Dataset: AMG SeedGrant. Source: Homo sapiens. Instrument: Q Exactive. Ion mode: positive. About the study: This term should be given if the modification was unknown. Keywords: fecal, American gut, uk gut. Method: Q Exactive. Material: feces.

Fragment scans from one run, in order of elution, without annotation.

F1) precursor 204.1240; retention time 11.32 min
strong (>30%): 163.0976 204.1238
medium (5-30%): 95.0605 98.0715 110.0714 116.9516 121.0760 122.0712 124.0868 134.9621 136.0871 138.0542 161.0819 162.1021 164.1055 177.1129 180.9554 187.0972

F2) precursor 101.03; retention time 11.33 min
strong (>30%): 84.0812
medium (5-30%): 84.0686 86.0843
weak (<5%): 76.0397 83.0245 83.0498 83.0608 84.0449 85.0525

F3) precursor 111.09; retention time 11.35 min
strong (>30%): 111.0918
medium (5-30%): 88.0046 97.0098
weak (<5%): 83.0608 84.0812 94.0654 96.0558 96.0687 106.0150

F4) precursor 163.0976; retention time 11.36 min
strong (>30%): 81.0452 82.0530 122.0713 123.0791 163.0975
medium (5-30%): 95.0608 136.0868 140.0815 146.0710
weak (<5%): 83.0607 96.0684 97.0762 98.0716 105.0450 107.0607 109.0762 120.0560 121.0760

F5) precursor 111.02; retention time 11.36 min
strong (>30%): 88.0047 97.0099
medium (5-30%): 94.0655 106.0151
weak (<5%): 78.9994 83.0608 84.0813 96.0559 96.0687

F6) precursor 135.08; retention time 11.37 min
strong (>30%): 93.0451 94.0529 135.0789
medium (5-30%): 84.0323
weak (<5%): 81.0451 82.0530 83.0246 93.0702 95.0606 107.0858 108.0561 108.0683

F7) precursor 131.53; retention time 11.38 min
strong (>30%): 88.0047 97.0099
medium (5-30%): 115.9642 116.9721
weak (<5%): 78.9993 85.0764 100.0141 106.0150 111.0207 113.9640 121.9661

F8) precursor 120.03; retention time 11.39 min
strong (>30%): 79.0296 93.0451
medium (5-30%): 80.0374
weak (<5%): 88.9429

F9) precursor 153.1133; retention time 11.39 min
strong (>30%): 112.0871 153.1131
medium (5-30%): 85.0765 95.0608 110.0716 111.0796 111.0918 136.0867
weak (<5%): 89.0023 97.0763 98.0078 101.0117 109.0762 111.0668 112.0358 117.9595 126.1024

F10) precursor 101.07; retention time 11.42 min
strong (>30%): 84.0813 101.0713
medium (5-30%): 84.0688 86.0844
weak (<5%): 76.0399 83.0245 83.0609 84.0449 85.0527

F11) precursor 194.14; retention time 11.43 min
strong (>30%): 111.0919 112.0872 136.0868 153.1131 177.1132 194.1399
medium (5-30%): 85.0765 110.0716 151.0973 152.0924 152.1179
weak (<5%): 83.0609 95.0608 97.0765 109.0762 126.1029 135.0661 150.1026

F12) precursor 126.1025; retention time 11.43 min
strong (>30%): 85.0765 109.0763 126.1026
medium (5-30%): 82.0657 84.0813 86.0843 99.0921
weak (<5%): 81.0453 83.0609 84.0560 85.0402 92.0497 95.0606 97.0766 98.0716 111.0555 111.0792 112.0636

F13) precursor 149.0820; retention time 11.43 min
strong (>30%): 108.0685 122.0714 149.0823
medium (5-30%): 81.0454 85.0401 107.0607 108.0570 121.0286 140.0818
weak (<5%): 80.0500 83.0609 93.0452 95.0609 109.0639 109.0763 132.0557

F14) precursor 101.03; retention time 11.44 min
strong (>30%): 84.0813
medium (5-30%): 84.0687 86.0844
weak (<5%): 76.0399 83.0245 83.0497 83.0608 84.0448 85.0527

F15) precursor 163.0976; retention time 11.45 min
strong (>30%): 81.0452 82.0530 122.0714 123.0792 163.0976
medium (5-30%): 95.0608 121.0762 136.0869 140.0816
weak (<5%): 83.0608 97.0763 98.0715 105.0449 108.0557 110.0716 120.0556 122.0478 146.0714

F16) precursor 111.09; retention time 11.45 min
strong (>30%): 88.0047 97.0099 111.0919
weak (<5%): 83.0608 84.0812 94.0655 96.0560 96.0684 106.0149

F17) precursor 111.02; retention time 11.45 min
strong (>30%): 88.0047 97.0099
medium (5-30%): 94.0655 106.0151
weak (<5%): 78.9995 83.0608 84.0813 96.0559 96.0686

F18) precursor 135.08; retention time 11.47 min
strong (>30%): 93.0451 94.0529 135.0790
medium (5-30%): 84.0323
weak (<5%): 81.0453 83.0245 95.0607 108.0561 108.0684

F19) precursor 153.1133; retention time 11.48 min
strong (>30%): 112.0871 153.1131
medium (5-30%): 85.0765 95.0607 110.0715 111.0798 111.0918 136.0867
weak (<5%): 89.0023 98.0076 101.0115 109.0762 111.0668 112.0359 113.0948 117.9596 126.1028

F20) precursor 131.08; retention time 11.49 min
strong (>30%): 88.0047 97.0099
medium (5-30%): 115.9642 116.9720
weak (<5%): 78.9993 85.0765 87.0045 98.0476 98.9613 106.0150 111.0206 113.9637

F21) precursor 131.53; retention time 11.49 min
strong (>30%): 88.0047 97.0099
medium (5-30%): 115.9642 116.9721
weak (<5%): 78.9993 85.0765 91.0295 100.0145 106.0150 121.9661

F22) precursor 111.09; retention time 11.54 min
strong (>30%): 88.0047 97.0099 111.0919
weak (<5%): 78.9992 83.0609 84.0811 94.0655 96.0563 96.0686 106.0151

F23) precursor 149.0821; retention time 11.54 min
strong (>30%): 108.0684 122.0713 149.0821
medium (5-30%): 81.0453 85.0402 107.0606 108.0569 140.0815
weak (<5%): 80.0501 83.0609 95.0610 109.0637 109.0763 121.0286 132.0563

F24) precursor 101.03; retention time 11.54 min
strong (>30%): 84.0813
medium (5-30%): 84.0686 86.0844
weak (<5%): 83.0244 83.0609 84.0450 85.0528 98.0079

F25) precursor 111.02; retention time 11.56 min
strong (>30%): 88.0047 97.0099
medium (5-30%): 94.0655 106.0152
weak (<5%): 78.9995 83.0610 84.0813 96.0560 96.0685

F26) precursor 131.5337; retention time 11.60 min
strong (>30%): 88.0047 97.0099
medium (5-30%): 115.9642 116.9722
weak (<5%): 78.9993 85.0765 91.0294 100.0145 106.0151 111.0207 121.9660

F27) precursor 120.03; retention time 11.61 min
strong (>30%): 79.0296 93.0452
medium (5-30%): 80.0373
weak (<5%): 94.0041

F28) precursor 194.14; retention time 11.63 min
strong (>30%): 112.0872 136.0868 153.1132 177.1133 194.1399
medium (5-30%): 83.0608 85.0765 95.0608 97.0764 109.0762 110.0716 111.0918 126.1025 148.0865 150.1025 151.0972 152.0928 152.1179

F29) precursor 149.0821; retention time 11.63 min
strong (>30%): 108.0685 122.0714 149.0822
medium (5-30%): 81.0452 85.0402 107.0607 108.0568 140.0818
weak (<5%): 83.0607 95.0609 96.0687 105.0449 109.0638 109.0765 120.0554 121.0285 132.0558

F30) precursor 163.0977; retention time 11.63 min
strong (>30%): 81.0453 82.0531 122.0714 123.0792 163.0976
medium (5-30%): 95.0609 136.0868 140.0816 146.0711
weak (<5%): 83.0608 97.0763 98.0716 105.0449 107.0608 109.0763 110.0715 120.0559 121.0762

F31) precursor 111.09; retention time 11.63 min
strong (>30%): 88.0047 97.0099 111.0919
medium (5-30%): 106.0151
weak (<5%): 78.9994 94.0656 96.0687

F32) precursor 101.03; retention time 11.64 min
strong (>30%): 84.0813
medium (5-30%): 84.0687 86.0843
weak (<5%): 83.0243 83.0498 83.0608 84.0450 85.0527 89.0025

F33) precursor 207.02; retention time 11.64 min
strong (>30%): 115.9643 133.9746 184.0014
medium (5-30%): 137.0821 156.9905 165.9907 179.0926
weak (<5%): 111.0919 112.0873 116.9720 138.9796 142.9750 157.0061 161.0820 165.0767 165.1129 190.1336 192.1465

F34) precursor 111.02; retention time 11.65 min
strong (>30%): 88.0047 97.0099
medium (5-30%): 94.0655 96.0686 106.0152
weak (<5%): 82.0657 83.0609 84.0812 96.0558

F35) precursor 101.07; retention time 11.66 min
strong (>30%): 84.0812 101.0712
medium (5-30%): 84.0687 86.0843
weak (<5%): 76.0400 83.0244 83.0495 83.0609 84.0447 85.0529 98.0075

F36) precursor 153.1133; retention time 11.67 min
strong (>30%): 112.0871 136.0868 153.1132
medium (5-30%): 85.0765 89.0024 95.0607 98.0076 110.0715 111.0798 111.0918
weak (<5%): 101.0117 109.0763 110.0166 111.0679 112.0357 113.0949 117.9598 126.1025

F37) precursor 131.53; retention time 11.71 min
strong (>30%): 88.0047 97.0099
medium (5-30%): 115.9642 116.9722
weak (<5%): 78.9992 85.0764 98.9614 100.0146 106.0150 111.0203

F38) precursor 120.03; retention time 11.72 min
strong (>30%): 79.0296 93.0451
medium (5-30%): 80.0374
weak (<5%): 108.9393

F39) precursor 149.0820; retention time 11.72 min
strong (>30%): 108.0684 122.0713 149.0822
medium (5-30%): 81.0453 83.0611 95.0608 107.0606 108.0571 121.0285 140.0820
weak (<5%): 80.0501 85.0400 105.0450 106.0402 109.0639 132.0560

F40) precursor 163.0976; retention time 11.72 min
strong (>30%): 81.0452 82.0531 122.0714 123.0792 163.0976
medium (5-30%): 95.0608 136.0868 140.0816
weak (<5%): 97.0765 98.0716 105.0449 108.0557 109.0762 110.0718 120.0558 121.0757 146.0711

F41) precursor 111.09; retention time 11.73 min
strong (>30%): 88.0047 97.0099 111.0919
weak (<5%): 83.0606 94.0657 96.0558 96.0683 106.0151

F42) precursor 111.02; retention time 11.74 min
strong (>30%): 88.0047 97.0099
medium (5-30%): 94.0655 106.0151
weak (<5%): 78.9996 83.0609 84.0813 96.0560 96.0686 98.9618

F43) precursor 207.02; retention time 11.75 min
strong (>30%): 115.9642 133.9746
medium (5-30%): 137.0821 156.9906 165.9908 179.0926 184.0014
weak (<5%): 111.0920 116.9721 138.9799 142.9747 157.0059 161.0820 164.1179 165.0768 190.1330 192.1456

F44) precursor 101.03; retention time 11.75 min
strong (>30%): 84.0813
medium (5-30%): 84.0687 86.0843
weak (<5%): 76.0399 83.0244 83.0497 83.0609 84.0449 89.0026 98.0076

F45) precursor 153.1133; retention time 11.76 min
strong (>30%): 112.0871 136.0868 153.1132
medium (5-30%): 85.0765 95.0607 110.0715 111.0798 111.0919
weak (<5%): 89.0024 98.0076 101.0115 109.0763 112.0359 126.1027

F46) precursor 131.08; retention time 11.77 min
strong (>30%): 88.0047 97.0099
medium (5-30%): 115.9642 116.9720
weak (<5%): 78.9992 85.0764 87.0045 106.0150 111.0205 113.9638

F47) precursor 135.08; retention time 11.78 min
strong (>30%): 93.0452 94.0530 135.0790
medium (5-30%): 84.0323
weak (<5%): 81.0452 82.0531 83.0245 95.0606 108.0560 108.0687 120.0559

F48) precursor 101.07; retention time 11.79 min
strong (>30%): 84.0813 101.0713
medium (5-30%): 84.0687 86.0843
weak (<5%): 76.0400 83.0245 83.0495 83.0610 84.0450 85.0526 98.0075

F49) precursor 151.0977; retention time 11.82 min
strong (>30%): 110.0715 111.0793 151.0976
medium (5-30%): 83.0609 84.0562 109.0762 124.0871 134.0712
weak (<5%): 82.0657 93.0450 95.0611 96.0559 97.0770 107.0607 108.0561

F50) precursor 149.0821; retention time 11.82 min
strong (>30%): 108.0685 122.0714 149.0822
medium (5-30%): 81.0451 85.0402 107.0607 108.0570 121.0286 140.0816
weak (<5%): 83.0610 95.0609 109.0636 109.0767 132.0556

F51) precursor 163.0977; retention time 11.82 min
strong (>30%): 81.0453 82.0531 122.0714 123.0792 163.0976
medium (5-30%): 95.0609 136.0869 140.0817 146.0714
weak (<5%): 83.0609 96.0686 97.0765 98.0715 105.0452 109.0763 110.0716 120.0556 121.0760

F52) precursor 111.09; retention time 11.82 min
strong (>30%): 88.0047 97.0099 111.0919
medium (5-30%): 106.0150
weak (<5%): 84.0811 94.0654 96.0560 96.0685

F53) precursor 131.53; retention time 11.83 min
strong (>30%): 88.0047 97.0099
medium (5-30%): 115.9643 116.9723
weak (<5%): 78.9993 85.0765 91.0295 98.9616 100.0148 106.0151 111.0206 121.9662

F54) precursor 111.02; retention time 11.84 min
strong (>30%): 88.0047 97.0099
medium (5-30%): 94.0656 106.0151
weak (<5%): 84.0813 96.0558 96.0686 98.9617

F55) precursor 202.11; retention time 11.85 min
strong (>30%): 114.9566 132.9668 161.0821 178.9597 202.1084
medium (5-30%): 120.0561 196.9704
weak (<5%): 79.0296 102.0919 116.9725 128.9592 134.0713 150.9773 160.0874 160.9487 162.0900 175.0976 179.0936

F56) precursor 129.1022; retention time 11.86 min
strong (>30%): 87.0922 129.1022
medium (5-30%): 86.0843 88.0762 111.0920 112.0759 112.0954
weak (<5%): 84.0452 85.0075 86.0069 111.0555 112.0882

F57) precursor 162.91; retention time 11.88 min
strong (>30%): 112.9667 139.9818 162.9071
medium (5-30%): 97.1034

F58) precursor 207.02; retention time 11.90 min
strong (>30%): 115.9643 133.9747 184.0014
medium (5-30%): 165.9908
weak (<5%): 116.9721 138.9801 142.9752 156.9907 165.1138

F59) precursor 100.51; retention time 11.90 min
strong (>30%): 89.0024 98.0076
medium (5-30%): 83.0861
weak (<5%): 76.9334 79.9971 86.9415 88.0048 94.9437 97.0099 99.0096

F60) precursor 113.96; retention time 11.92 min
strong (>30%): 90.9481 91.0010 100.0062
medium (5-30%): 90.0013 99.0062 108.9586 109.0114 113.9639
weak (<5%): 79.0547 81.9958 88.0048 96.0812

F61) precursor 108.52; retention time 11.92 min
strong (>30%): 85.0074 86.0069
medium (5-30%): 77.0015 88.0047 95.0121 97.0099
weak (<5%): 76.0021 85.9459 88.9529 94.0126 103.9563 106.9631

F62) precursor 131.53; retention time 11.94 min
strong (>30%): 88.0047 97.0099 115.9643
medium (5-30%): 116.9722
weak (<5%): 78.9993 100.0145 106.0151

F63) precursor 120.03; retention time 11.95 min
strong (>30%): 78.9311 88.0047 97.0099 115.9642
medium (5-30%): 96.9416 106.0150 113.9639 116.9719
weak (<5%): 85.0074 86.0065

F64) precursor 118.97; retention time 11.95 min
strong (>30%): 85.0073 118.9677
medium (5-30%): 76.9335 77.9339 89.0025 91.0548 94.0126 95.9442 105.0152 113.9636
weak (<5%): 76.0021 85.9461 96.0103 97.0164 98.0079 103.9565 115.9636

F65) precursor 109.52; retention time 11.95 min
strong (>30%): 87.0045
medium (5-30%): 86.0069 96.0097
weak (<5%): 77.9992 90.9481

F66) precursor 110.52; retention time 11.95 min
strong (>30%): 87.0045 88.0047 97.0099
medium (5-30%): 96.0097 106.0151
weak (<5%): 77.9993 78.9992 84.9462 90.9482 98.9615

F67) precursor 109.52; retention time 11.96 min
strong (>30%): 87.0045
medium (5-30%): 86.0069 96.0097
weak (<5%): 77.9993 90.9482

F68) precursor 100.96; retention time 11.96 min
strong (>30%): 89.0024 98.0077
medium (5-30%): 76.9336 90.0010 99.0061
weak (<5%): 79.9970 86.9417 100.9570

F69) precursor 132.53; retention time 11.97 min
strong (>30%): 89.0024 98.0076
medium (5-30%): 88.0047 97.0099 117.9597 118.9676
weak (<5%): 79.9970 100.0145 101.0114 107.0127 115.9642

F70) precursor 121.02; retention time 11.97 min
strong (>30%): 89.0024 98.0077
medium (5-30%): 82.0073 88.9534 114.9806 117.9603 118.9677

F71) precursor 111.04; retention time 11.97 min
strong (>30%): 88.0047 97.0099
medium (5-30%): 106.0151
weak (<5%): 78.9993 84.9461 87.0045 98.9615

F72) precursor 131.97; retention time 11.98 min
strong (>30%): 88.0047 97.0099 115.9642
medium (5-30%): 89.0024 98.0075 100.0147 116.9724 117.9597
weak (<5%): 78.9993 90.9036 106.0151 107.0127 109.0197 113.9639 118.9675

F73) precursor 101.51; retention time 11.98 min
strong (>30%): 79.0184 88.0236 90.0012 99.0064
medium (5-30%): 89.0025
weak (<5%): 76.9335 77.9416 78.9310 80.9958 97.0289 98.0076

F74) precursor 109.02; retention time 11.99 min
strong (>30%): 86.0069
medium (5-30%): 84.0034 95.0120
weak (<5%): 77.0016 87.0087 88.0047 88.9526 89.0024 89.9512 97.0098 98.0075 98.0141 106.9632

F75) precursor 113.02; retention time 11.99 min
strong (>30%): 90.0012 99.0064
medium (5-30%): 89.0025 89.9513 98.0077 108.0116
weak (<5%): 80.9960 107.0125 113.0236

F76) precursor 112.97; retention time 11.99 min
strong (>30%): 90.0012 99.0064
medium (5-30%): 89.0024 89.9512 98.0077 108.0115 112.9669
weak (<5%): 88.9391 101.0115 107.0129
